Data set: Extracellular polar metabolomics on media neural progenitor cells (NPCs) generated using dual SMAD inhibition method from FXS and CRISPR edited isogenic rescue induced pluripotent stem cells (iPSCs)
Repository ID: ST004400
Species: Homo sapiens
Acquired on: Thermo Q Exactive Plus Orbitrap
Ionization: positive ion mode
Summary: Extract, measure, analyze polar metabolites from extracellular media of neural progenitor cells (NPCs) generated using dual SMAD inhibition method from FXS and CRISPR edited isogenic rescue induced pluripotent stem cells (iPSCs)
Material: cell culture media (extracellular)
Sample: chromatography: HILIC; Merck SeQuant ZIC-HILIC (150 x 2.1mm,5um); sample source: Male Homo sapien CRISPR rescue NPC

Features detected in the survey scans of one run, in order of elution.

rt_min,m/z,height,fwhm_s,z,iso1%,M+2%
5.16,168.149,1.1e5,64,-,-,-
5.16,161.128,9.5e4,17,-,-,-
5.16,225.123,9.2e4,29,-,-,-
5.16,205.097,6.9e4,6,-,-,-
5.16,191.186,6.2e4,11,-,-,-
5.18,153.102,2.6e5,123,-,-,-
5.18,142.097,2.4e5,76,-,-,-
5.18,200.175,2.2e5,14,-,-,-
5.18,187.108,2.0e5,179,-,-,-
5.18,149.092,2.0e5,53,-,-,-
5.18,210.112,1.8e5,29,-,-,-
5.18,163.086,1.3e5,151,-,-,-
5.18,585.287,1.0e5,24,-,-,-
5.18,150.112,8.1e4,26,-,-,-
5.18,122.077,6.5e4,14,-,-,-
5.18,207.124,6.3e4,6,-,-,-
5.21,154.134,3.5e5,77,-,-,-
5.21,283.122,2.8e5,99,-,-,-
5.21,208.144,2.6e5,178,-,-,-
5.21,217.118,2.5e5,16,-,-,-
5.21,141.138,1.7e5,82,-,-,-
5.21,118.082,1.5e5,24,-,-,-
5.21,266.053,1.2e5,19,-,-,-
5.21,194.129,1.2e5,59,-,-,-
5.21,154.086,1.2e5,123,-,-,-
5.21,96.064,9.4e4,21,-,-,-
5.21,225.144,8.3e4,10,-,-,-
5.21,116.126,5.8e4,11,-,-,-
5.23,176.066,3.7e5,7,-,-,-
5.23,158.129,3.1e5,49,-,-,-
5.23,70.066,3.1e5,31,-,-,-
5.23,146.165,2.1e5,33,-,-,-
5.23,129.139,1.9e5,30,-,-,-
5.23,132.150,1.5e5,16,-,-,-
5.23,428.275,1.4e5,44,-,-,-
5.23,210.123,1.3e5,46,-,-,-
5.23,190.097,1.2e5,95,-,-,-
5.23,212.084,1.1e5,16,-,-,-
5.23,252.101,8.6e4,6,-,-,-
5.23,103.123,6.6e4,20,-,-,-
